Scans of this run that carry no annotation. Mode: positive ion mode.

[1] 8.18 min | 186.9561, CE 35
97.057:169 114.989:290 125.034:240 128.992:97 136.118:15 140.985:189 142.137:25 143.022:209 145.982:999 163.922:86

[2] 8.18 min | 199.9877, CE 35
159.092:999 176.947:29

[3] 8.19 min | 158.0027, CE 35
107.037:292 114.103:16 117.005:999

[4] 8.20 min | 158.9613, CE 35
97.028:999 98.063:47 101.030:31 107.056:140 115.021:176 117.027:530 118.033:77 129.079:63 150.990:10

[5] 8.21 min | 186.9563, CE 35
97.044:170 115.004:282 125.016:218 128.993:100 136.048:18 140.968:172 143.012:206 145.979:999 163.884:93 171.908:24

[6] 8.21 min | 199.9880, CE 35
158.989:999 177.019:33

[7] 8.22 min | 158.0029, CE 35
107.042:311 114.157:16 117.039:999

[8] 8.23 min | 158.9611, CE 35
97.040:999 98.028:47 101.067:28 107.043:152 114.133:13 114.989:167 117.068:547 117.986:73 128.966:73 151.063:22

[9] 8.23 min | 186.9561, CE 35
97.060:183 114.999:317 125.007:254 128.985:87 135.978:17 141.021:204 142.995:228 145.941:999 163.975:105 171.887:28

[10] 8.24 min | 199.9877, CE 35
159.008:999 176.876:33

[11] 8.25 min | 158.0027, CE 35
107.048:324 114.057:16 117.016:999

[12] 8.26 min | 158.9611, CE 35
97.041:999 98.048:45 101.078:30 107.037:160 115.010:161 116.087:40 117.053:560 118.075:63 128.988:69 151.185:16

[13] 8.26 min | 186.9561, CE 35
97.063:174 115.017:298 125.058:233 128.985:91 136.014:15 141.004:179 142.923:257 145.993:999 163.906:91 171.871:25

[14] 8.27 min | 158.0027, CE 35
107.077:294 114.146:14 117.069:999

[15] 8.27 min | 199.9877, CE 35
159.114:999 176.920:31

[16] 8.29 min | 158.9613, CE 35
97.065:999 98.046:42 101.033:26 107.042:173 114.147:24 115.005:153 116.067:31 117.068:607 118.006:61 128.971:69

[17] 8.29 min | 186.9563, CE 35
97.046:165 114.995:301 125.069:249 129.000:93 136.006:19 141.039:197 142.909:255 145.991:999 163.925:92 171.836:34

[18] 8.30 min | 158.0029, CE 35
107.061:284 114.210:15 117.069:999

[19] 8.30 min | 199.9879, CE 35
159.012:999 176.940:32

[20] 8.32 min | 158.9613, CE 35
97.052:999 98.083:38 101.035:29 107.004:174 114.156:21 115.023:147 117.048:603 118.003:79 128.968:67 151.051:12

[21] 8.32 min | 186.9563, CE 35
97.019:167 115.092:303 125.001:252 129.010:94 136.026:21 141.031:167 143.035:232 145.990:999 163.980:91 171.968:25

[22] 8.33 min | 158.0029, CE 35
107.067:302 114.057:15 117.027:999

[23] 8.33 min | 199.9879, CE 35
159.038:999 176.903:36

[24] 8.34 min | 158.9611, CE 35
97.053:999 98.103:40 100.992:31 107.121:167 115.024:164 116.099:44 117.038:595 118.025:72 129.010:78

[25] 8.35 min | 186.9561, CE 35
97.029:185 115.003:315 125.025:255 129.088:105 141.007:128 142.114:24 143.026:232 146.015:999 163.919:91 171.960:22

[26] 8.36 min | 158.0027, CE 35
107.017:293 114.156:14 117.025:999

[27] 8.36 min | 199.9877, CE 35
159.014:999 176.849:31

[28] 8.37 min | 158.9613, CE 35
97.033:999 98.050:48 100.951:31 107.016:160 114.075:16 115.057:170 117.019:570 118.031:72 129.074:64

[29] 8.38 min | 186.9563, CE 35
97.039:175 115.012:296 124.993:248 129.031:84 136.035:17 141.020:99 142.910:246 145.998:999 163.942:88 171.790:17

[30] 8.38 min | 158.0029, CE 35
107.034:287 117.022:999

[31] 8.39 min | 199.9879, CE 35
159.017:999 176.931:30

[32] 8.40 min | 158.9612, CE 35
97.042:999 98.058:44 101.057:23 107.049:154 114.034:19 115.095:160 117.032:555 118.034:74 129.013:61

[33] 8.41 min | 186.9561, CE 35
97.069:171 115.011:290 125.010:247 129.081:86 136.028:16 141.039:66 142.175:22 143.063:217 145.982:999 164.030:88

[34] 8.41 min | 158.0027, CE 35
107.057:310 114.035:14 117.028:999

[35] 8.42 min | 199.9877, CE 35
158.985:999 176.918:38

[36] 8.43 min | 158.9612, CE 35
97.010:999 98.128:44 101.068:29 106.993:199 114.003:16 115.018:157 117.009:561 118.066:72 129.027:65

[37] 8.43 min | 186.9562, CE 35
97.057:167 115.032:300 124.984:253 129.080:91 136.048:18 141.003:62 142.046:21 142.994:219 145.984:999 163.960:94

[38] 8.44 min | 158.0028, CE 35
107.056:302 114.163:13 117.034:999

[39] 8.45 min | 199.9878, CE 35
159.115:999 176.896:27

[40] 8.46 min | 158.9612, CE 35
97.026:999 98.031:44 101.046:32 106.984:177 114.068:22 115.028:162 117.044:625 118.012:71 129.007:68

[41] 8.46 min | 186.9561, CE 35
97.055:153 115.006:303 124.988:239 128.996:90 136.055:18 141.008:53 142.893:226 145.953:999 163.891:97

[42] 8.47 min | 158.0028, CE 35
107.045:310 113.990:14 117.027:999

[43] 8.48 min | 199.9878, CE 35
159.011:999 177.055:25

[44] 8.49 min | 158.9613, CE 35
97.039:999 98.114:46 101.003:36 107.043:181 114.128:20 115.034:171 117.045:618 118.009:77 129.003:66

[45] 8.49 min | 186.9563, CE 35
97.079:178 115.034:302 125.000:239 129.043:93 136.021:18 141.057:124 143.013:234 146.001:999 163.992:93 171.801:18

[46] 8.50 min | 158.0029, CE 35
107.038:287 114.134:14 117.041:999

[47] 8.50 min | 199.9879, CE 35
159.102:999 177.079:28

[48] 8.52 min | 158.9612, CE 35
97.071:999 98.012:39 100.916:29 107.045:218 114.930:200 116.111:52 117.048:721 117.981:64 129.032:72 151.054:17

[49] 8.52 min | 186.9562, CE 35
97.065:177 115.022:300 125.015:262 128.983:105 135.944:19 141.008:574 143.006:244 145.974:999 163.976:85 171.898:72

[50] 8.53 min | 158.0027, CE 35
107.045:299 114.149:18 117.023:999

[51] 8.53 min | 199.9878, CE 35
159.089:999 176.974:33

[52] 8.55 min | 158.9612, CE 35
97.029:999 98.042:49 101.050:26 107.056:248 114.088:23 114.997:170 116.120:88 117.046:811 117.969:80 128.962:73

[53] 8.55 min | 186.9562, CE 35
97.062:173 115.117:296 124.980:243 129.064:131 136.036:17 141.033:948 142.137:49 143.077:330 145.967:999 164.018:88

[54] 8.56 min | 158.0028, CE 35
107.031:293 114.097:20 117.014:999

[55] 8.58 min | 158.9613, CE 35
97.075:999 101.061:29 107.059:113 115.034:174 117.041:405 118.010:70 129.023:65

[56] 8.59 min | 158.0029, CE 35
107.040:294 114.072:22 117.040:999

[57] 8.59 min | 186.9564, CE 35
97.027:169 115.001:314 124.969:259 129.102:120 141.015:888 142.003:42 142.992:303 145.969:999 163.979:96 171.807:126

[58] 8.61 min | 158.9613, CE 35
97.052:999 101.032:33 107.088:83 114.960:187 117.000:275 118.099:73 129.004:68

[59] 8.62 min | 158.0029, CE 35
107.026:305 114.059:17 117.032:999

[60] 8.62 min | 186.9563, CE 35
97.004:191 115.035:311 125.037:245 128.973:112 140.992:639 142.103:45 143.091:270 145.992:999 163.898:106 171.900:114

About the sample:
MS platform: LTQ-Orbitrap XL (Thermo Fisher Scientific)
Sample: a blank or control run
Data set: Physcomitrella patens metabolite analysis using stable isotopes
